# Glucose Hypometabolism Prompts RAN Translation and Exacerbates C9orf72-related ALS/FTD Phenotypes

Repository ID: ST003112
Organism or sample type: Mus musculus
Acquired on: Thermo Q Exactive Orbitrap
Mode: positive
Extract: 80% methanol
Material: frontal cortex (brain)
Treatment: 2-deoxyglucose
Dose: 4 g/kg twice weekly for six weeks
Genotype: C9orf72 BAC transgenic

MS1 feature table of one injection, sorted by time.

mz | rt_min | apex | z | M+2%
263.051 | 12.62 | 3.3e4 | - | -
194.048 | 12.62 | 3.1e4 | - | -
291.129 | 12.64 | 3.6e5 | 1 | -
191.065 | 12.64 | 1.6e5 | - | -
276.107 | 12.64 | 3.0e4 | - | -
133.071 | 12.66 | 3.8e5 | - | -
192.032 | 12.66 | 2.9e5 | 1 | -
90.066 | 12.66 | 3.1e4 | - | -
243.025 | 12.68 | 1.3e5 | - | -
146.026 | 12.68 | 4.0e4 | - | -
255.096 | 12.70 | 4.1e5 | - | -
562.153 | 12.70 | 1.4e5 | 1 | -
369.248 | 12.70 | 8.1e4 | - | -
213.093 | 12.70 | 5.3e4 | - | -
283.018 | 12.70 | 5.0e4 | - | -
345.079 | 12.70 | 4.0e4 | - | -
460.822 | 12.70 | 3.9e4 | - | -
358.874 | 12.73 | 7.0e4 | - | -
286.067 | 12.73 | 3.2e4 | - | -
206.065 | 12.75 | 1.8e5 | - | -
261.036 | 12.75 | 1.1e5 | - | -
240.924 | 12.75 | 4.8e4 | - | -
179.127 | 12.75 | 3.6e4 | - | -
188.115 | 12.77 | 9.6e4 | - | -
273.147 | 12.77 | 7.0e4 | - | -
256.100 | 12.77 | 5.1e4 | - | -
185.128 | 12.77 | 5.0e4 | - | -
251.184 | 12.77 | 4.2e4 | - | -
76.075 | 12.77 | 4.0e4 | - | -
342.138 | 12.81 | 8.5e4 | - | -
219.004 | 12.83 | 2.7e5 | 1 | -
375.222 | 12.83 | 7.0e4 | - | -
215.093 | 12.83 | 3.9e4 | - | -
273.036 | 12.85 | 4.4e5 | 1 | -
237.015 | 12.85 | 1.7e5 | - | -
308.074 | 12.85 | 1.5e5 | - | -
313.028 | 12.85 | 1.2e5 | - | -
291.046 | 12.85 | 1.1e5 | - | -
243.073 | 12.85 | 1.0e5 | - | -
290.062 | 12.85 | 8.1e4 | - | -
212.148 | 12.85 | 7.0e4 | - | -
568.092 | 12.85 | 4.8e4 | - | -
348.139 | 12.85 | 3.4e4 | - | -
255.025 | 12.85 | 3.2e4 | - | -
405.007 | 12.85 | 3.2e4 | - | -
140.994 | 12.85 | 3.1e4 | - | -
316.078 | 12.88 | 9.2e4 | - | -
212.105 | 12.88 | 6.8e4 | - | -
212.103 | 12.88 | 4.8e4 | - | -
252.143 | 12.88 | 4.3e4 | - | -
145.071 | 12.88 | 4.1e4 | - | -
210.169 | 12.88 | 3.5e4 | - | -
303.046 | 12.90 | 1.1e5 | - | -
218.135 | 12.90 | 8.0e4 | - | -
248.168 | 12.90 | 7.0e4 | - | -
321.056 | 12.90 | 3.9e4 | - | -
380.856 | 12.90 | 3.7e4 | - | -
357.248 | 12.92 | 6.4e4 | - | -
459.114 | 12.92 | 3.6e4 | - | -
219.169 | 12.94 | 3.0e4 | - | -
195.122 | 13.01 | 2.3e5 | - | -
449.075 | 13.01 | 4.6e4 | - | -
228.195 | 13.05 | 6.8e4 | - | -
217.106 | 13.07 | 4.8e4 | - | -
374.154 | 13.07 | 4.2e4 | - | -
315.157 | 13.07 | 3.7e4 | - | -
273.047 | 13.09 | 1.2e5 | - | -
262.906 | 13.09 | 4.2e4 | - | -
309.164 | 13.09 | 3.5e4 | - | -
300.890 | 13.09 | 3.1e4 | - | -
194.102 | 13.14 | 3.5e4 | - | -
346.123 | 13.16 | 6.0e4 | - | -
112.075 | 13.18 | 5.5e4 | - | -
431.175 | 13.18 | 5.1e4 | - | -
405.160 | 13.20 | 9.7e4 | - | -
186.123 | 13.20 | 7.5e4 | - | -
152.056 | 13.22 | 3.8e5 | 1 | -
519.177 | 13.22 | 7.4e4 | 1 | -
442.041 | 13.22 | 5.1e4 | - | -
170.092 | 13.22 | 4.7e4 | - | -
204.122 | 13.22 | 4.2e4 | - | -
417.160 | 13.22 | 3.9e4 | - | -
329.073 | 13.22 | 3.6e4 | - | -
462.040 | 13.22 | 3.2e4 | - | -
400.242 | 13.24 | 8.9e4 | 1 | -
727.120 | 13.24 | 8.7e4 | 1 | -
190.156 | 13.24 | 8.4e4 | - | -
257.148 | 13.24 | 5.7e4 | - | -
262.049 | 13.24 | 5.0e4 | - | -
386.045 | 13.26 | 4.4e5 | 1 | -
178.992 | 13.26 | 6.8e4 | - | -
506.004 | 13.26 | 3.4e4 | - | -
323.089 | 13.26 | 3.0e4 | - | -
189.152 | 13.28 | 7.2e4 | - | -
291.117 | 13.28 | 4.2e4 | - | -
243.025 | 13.30 | 7.6e4 | - | -
225.015 | 13.30 | 5.2e4 | - | -
127.050 | 13.30 | 4.7e4 | - | -
471.216 | 13.30 | 3.3e4 | - | -
405.008 | 13.32 | 2.7e5 | 1 | -
